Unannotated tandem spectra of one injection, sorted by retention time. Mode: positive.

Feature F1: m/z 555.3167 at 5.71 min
| m/z | rel. int. |
|---|---|
| 117.9600 | 25 |
| 158.1245 | 23 |
| 177.0325 | 25 |
| 209.9281 | 20 |
| 233.0938 | 80 |
| 289.1501 | 100 |
| 290.1588 | 20 |
| 300.9000 | 27 |
| 307.1493 | 24 |
| 319.1533 | 20 |

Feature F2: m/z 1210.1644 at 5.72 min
| m/z | rel. int. |
|---|---|
| 155.0485 | 10 |
| 177.8747 | 10 |
| 233.0889 | 14 |
| 267.2083 | 12 |
| 289.0828 | 10 |
| 289.1492 | 100 |
| 290.1501 | 15 |
| 780.7441 | 11 |
| 890.6166 | 11 |
| 943.9855 | 11 |

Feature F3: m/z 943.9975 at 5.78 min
| m/z | rel. int. |
|---|---|
| 292.8649 | 34 |
| 606.0447 | 35 |
| 625.0312 | 41 |
| 627.9207 | 40 |
| 665.4119 | 40 |
| 711.3976 | 35 |
| 741.7080 | 35 |
| 758.7168 | 52 |
| 779.6765 | 33 |
| 943.9924 | 100 |

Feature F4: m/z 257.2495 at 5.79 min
| m/z | rel. int. |
|---|---|
| 66.0211 | 26 |
| 135.1208 | 23 |
| 155.8699 | 29 |
| 156.0830 | 23 |
| 158.0919 | 26 |
| 171.1031 | 100 |
| 172.1048 | 56 |
| 174.1199 | 23 |
| 204.1488 | 29 |
| 220.1546 | 23 |

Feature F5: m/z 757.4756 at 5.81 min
| m/z | rel. int. |
|---|---|
| 335.0558 | 20 |
| 425.7602 | 17 |
| 437.8784 | 16 |
| 478.9185 | 16 |
| 491.2275 | 17 |
| 493.1439 | 16 |
| 500.9627 | 20 |
| 603.8663 | 23 |
| 719.8154 | 17 |
| 757.4783 | 100 |

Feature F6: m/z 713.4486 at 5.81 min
| m/z | rel. int. |
|---|---|
| 107.9668 | 15 |
| 133.9872 | 15 |
| 153.0943 | 18 |
| 188.1105 | 17 |
| 411.4951 | 17 |
| 460.0046 | 16 |
| 468.8578 | 17 |
| 490.8041 | 21 |
| 539.1564 | 17 |
| 713.4418 | 100 |

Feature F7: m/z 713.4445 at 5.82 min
| m/z | rel. int. |
|---|---|
| 133.0811 | 93 |
| 185.0818 | 80 |
| 188.9441 | 84 |
| 216.1039 | 96 |
| 231.1264 | 100 |
| 307.9915 | 98 |
| 357.1431 | 93 |
| 462.0518 | 93 |
| 526.9241 | 82 |
| 686.6813 | 82 |

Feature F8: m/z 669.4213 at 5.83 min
| m/z | rel. int. |
|---|---|
| 111.0431 | 14 |
| 199.0930 | 11 |
| 222.9276 | 14 |
| 292.3305 | 12 |
| 391.1796 | 11 |
| 512.8514 | 11 |
| 524.8884 | 15 |
| 536.4288 | 13 |
| 566.2761 | 12 |
| 669.4158 | 100 |

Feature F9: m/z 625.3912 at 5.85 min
| m/z | rel. int. |
|---|---|
| 155.0684 | 10 |
| 176.1192 | 7 |
| 199.0963 | 7 |
| 214.1218 | 7 |
| 326.9520 | 7 |
| 382.8841 | 7 |
| 391.8154 | 8 |
| 553.2932 | 9 |
| 622.4119 | 11 |
| 625.3860 | 100 |

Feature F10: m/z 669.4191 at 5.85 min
| m/z | rel. int. |
|---|---|
| 155.0907 | 23 |
| 171.0633 | 19 |
| 327.2256 | 20 |
| 360.8854 | 19 |
| 424.8287 | 20 |
| 581.1069 | 24 |
| 586.7294 | 20 |
| 591.7831 | 23 |
| 598.3427 | 18 |
| 669.4183 | 100 |

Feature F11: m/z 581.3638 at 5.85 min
| m/z | rel. int. |
|---|---|
| 156.0699 | 13 |
| 173.0946 | 14 |
| 199.0914 | 11 |
| 224.9023 | 14 |
| 241.9191 | 11 |
| 328.7828 | 12 |
| 375.1961 | 11 |
| 402.9884 | 11 |
| 447.1990 | 12 |
| 581.3638 | 100 |

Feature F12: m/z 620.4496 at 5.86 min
| m/z | rel. int. |
|---|---|
| 133.0972 | 100 |
| 200.2151 | 66 |
| 220.0721 | 70 |
| 233.1978 | 78 |
| 299.8376 | 80 |
| 314.8230 | 77 |
| 403.2961 | 86 |
| 417.4683 | 67 |
| 443.9303 | 78 |
| 445.8111 | 70 |

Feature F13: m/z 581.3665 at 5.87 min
| m/z | rel. int. |
|---|---|
| 99.1102 | 7 |
| 127.0373 | 7 |
| 155.0613 | 10 |
| 156.0763 | 18 |
| 158.9640 | 7 |
| 209.0809 | 8 |
| 244.1375 | 7 |
| 305.8993 | 7 |
| 345.2904 | 7 |
| 581.3634 | 100 |

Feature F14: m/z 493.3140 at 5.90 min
| m/z | rel. int. |
|---|---|
| 142.0581 | 12 |
| 145.8482 | 11 |
| 145.9636 | 13 |
| 171.0633 | 10 |
| 203.1009 | 12 |
| 259.1044 | 11 |
| 298.9422 | 11 |
| 381.1763 | 11 |
| 390.1942 | 13 |
| 493.3091 | 100 |

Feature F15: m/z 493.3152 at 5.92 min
| m/z | rel. int. |
|---|---|
| 155.0636 | 21 |
| 156.0789 | 16 |
| 171.0586 | 16 |
| 179.1087 | 14 |
| 223.8887 | 16 |
| 235.8926 | 15 |
| 245.0747 | 15 |
| 335.1473 | 15 |
| 335.2202 | 19 |
| 493.3157 | 100 |

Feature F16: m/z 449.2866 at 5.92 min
| m/z | rel. int. |
|---|---|
| 171.0556 | 15 |
| 200.0998 | 15 |
| 255.9743 | 15 |
| 323.2317 | 14 |
| 340.0845 | 15 |
| 363.1768 | 17 |
| 366.0463 | 14 |
| 431.2776 | 15 |
| 447.2918 | 20 |
| 449.2859 | 100 |

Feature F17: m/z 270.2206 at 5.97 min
| m/z | rel. int. |
|---|---|
| 97.9938 | 20 |
| 117.9469 | 29 |
| 171.0998 | 100 |
| 172.1094 | 22 |
| 183.9461 | 22 |
| 185.1171 | 24 |
| 210.1270 | 36 |
| 223.1058 | 21 |
| 227.1613 | 23 |
| 270.2203 | 67 |

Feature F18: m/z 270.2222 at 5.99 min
| m/z | rel. int. |
|---|---|
| 154.0661 | 18 |
| 156.0812 | 31 |
| 170.0987 | 47 |
| 171.1022 | 98 |
| 182.0990 | 19 |
| 184.1105 | 38 |
| 209.0350 | 19 |
| 212.1371 | 27 |
| 244.1033 | 21 |
| 270.2211 | 100 |

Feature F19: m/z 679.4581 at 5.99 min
| m/z | rel. int. |
|---|---|
| 132.9869 | 25 |
| 323.2161 | 28 |
| 340.8333 | 28 |
| 390.2919 | 31 |
| 504.8012 | 26 |
| 527.3627 | 22 |
| 547.2792 | 27 |
| 596.5812 | 25 |
| 628.3348 | 23 |
| 679.4642 | 100 |

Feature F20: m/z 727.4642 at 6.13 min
| m/z | rel. int. |
|---|---|
| 170.0936 | 100 |
| 256.9621 | 88 |
| 265.8987 | 82 |
| 306.9095 | 80 |
| 361.8841 | 86 |
| 451.2316 | 75 |
| 484.0501 | 89 |
| 544.7955 | 86 |
| 591.1293 | 80 |
| 724.3080 | 77 |

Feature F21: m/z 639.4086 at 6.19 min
| m/z | rel. int. |
|---|---|
| 217.0530 | 35 |
| 233.0418 | 34 |
| 253.0750 | 34 |
| 264.8775 | 37 |
| 279.0463 | 36 |
| 287.1740 | 44 |
| 301.1371 | 52 |
| 406.8131 | 41 |
| 426.0890 | 31 |
| 639.4062 | 100 |

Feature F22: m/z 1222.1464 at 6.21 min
| m/z | rel. int. |
|---|---|
| 248.8341 | 10 |
| 257.8403 | 10 |
| 265.7268 | 11 |
| 273.7748 | 11 |
| 301.1395 | 100 |
| 302.1468 | 19 |
| 303.1588 | 10 |
| 667.9661 | 11 |
| 809.3651 | 10 |
| 1034.6879 | 10 |

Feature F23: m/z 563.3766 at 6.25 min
| m/z | rel. int. |
|---|---|
| 178.0924 | 42 |
| 208.1697 | 46 |
| 218.0862 | 41 |
| 232.1684 | 42 |
| 273.1559 | 44 |
| 338.7162 | 50 |
| 444.7564 | 51 |
| 460.8416 | 47 |
| 561.4030 | 45 |
| 563.3726 | 100 |

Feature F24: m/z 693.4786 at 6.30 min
| m/z | rel. int. |
|---|---|
| 129.9881 | 13 |
| 154.0984 | 11 |
| 220.9322 | 10 |
| 268.9520 | 10 |
| 286.9077 | 12 |
| 445.7817 | 9 |
| 484.2126 | 10 |
| 597.0922 | 12 |
| 672.7643 | 12 |
| 693.4727 | 100 |

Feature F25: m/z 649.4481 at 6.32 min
| m/z | rel. int. |
|---|---|
| 129.9880 | 16 |
| 164.0634 | 14 |
| 259.1203 | 19 |
| 329.2628 | 17 |
| 329.8409 | 18 |
| 330.1483 | 23 |
| 368.8501 | 17 |
| 432.2490 | 21 |
| 502.2466 | 15 |
| 649.4443 | 100 |

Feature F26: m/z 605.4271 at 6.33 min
| m/z | rel. int. |
|---|---|
| 151.9611 | 14 |
| 190.9190 | 16 |
| 254.9179 | 14 |
| 290.1531 | 13 |
| 325.2697 | 14 |
| 377.2768 | 14 |
| 426.9027 | 18 |
| 470.5099 | 17 |
| 532.4898 | 17 |
| 605.4199 | 100 |

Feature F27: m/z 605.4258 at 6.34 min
| m/z | rel. int. |
|---|---|
| 143.0850 | 9 |
| 195.0526 | 9 |
| 302.1372 | 10 |
| 310.1749 | 11 |
| 319.2314 | 9 |
| 361.1499 | 9 |
| 496.1807 | 9 |
| 532.3519 | 12 |
| 539.7389 | 9 |
| 605.4208 | 100 |

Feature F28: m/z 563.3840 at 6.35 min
| m/z | rel. int. |
|---|---|
| 162.1746 | 11 |
| 241.2723 | 15 |
| 329.7722 | 10 |
| 346.8157 | 10 |
| 385.1890 | 12 |
| 402.9162 | 18 |
| 411.1440 | 11 |
| 488.8042 | 10 |
| 561.3914 | 100 |
| 561.6719 | 15 |

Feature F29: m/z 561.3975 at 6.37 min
| m/z | rel. int. |
|---|---|
| 242.1015 | 11 |
| 245.0681 | 9 |
| 276.8857 | 9 |
| 285.1770 | 10 |
| 320.2420 | 9 |
| 447.1859 | 9 |
| 463.0574 | 9 |
| 491.2714 | 9 |
| 506.3718 | 10 |
| 561.3954 | 100 |

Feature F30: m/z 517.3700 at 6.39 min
| m/z | rel. int. |
|---|---|
| 97.9661 | 9 |
| 235.2353 | 10 |
| 293.8566 | 11 |
| 300.1509 | 13 |
| 334.8078 | 9 |
| 408.8907 | 10 |
| 421.2296 | 9 |
| 426.4746 | 10 |
| 431.3345 | 10 |
| 517.3667 | 100 |

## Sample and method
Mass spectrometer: maXis
Study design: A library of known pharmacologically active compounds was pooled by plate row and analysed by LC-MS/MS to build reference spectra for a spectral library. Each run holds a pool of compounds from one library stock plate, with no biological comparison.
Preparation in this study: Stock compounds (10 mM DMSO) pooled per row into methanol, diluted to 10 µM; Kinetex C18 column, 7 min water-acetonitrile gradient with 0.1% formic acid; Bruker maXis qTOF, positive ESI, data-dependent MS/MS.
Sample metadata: run type: standard; extract: methanol; dose: 10 µM
Dataset: NIH Pharmacologically Active Library
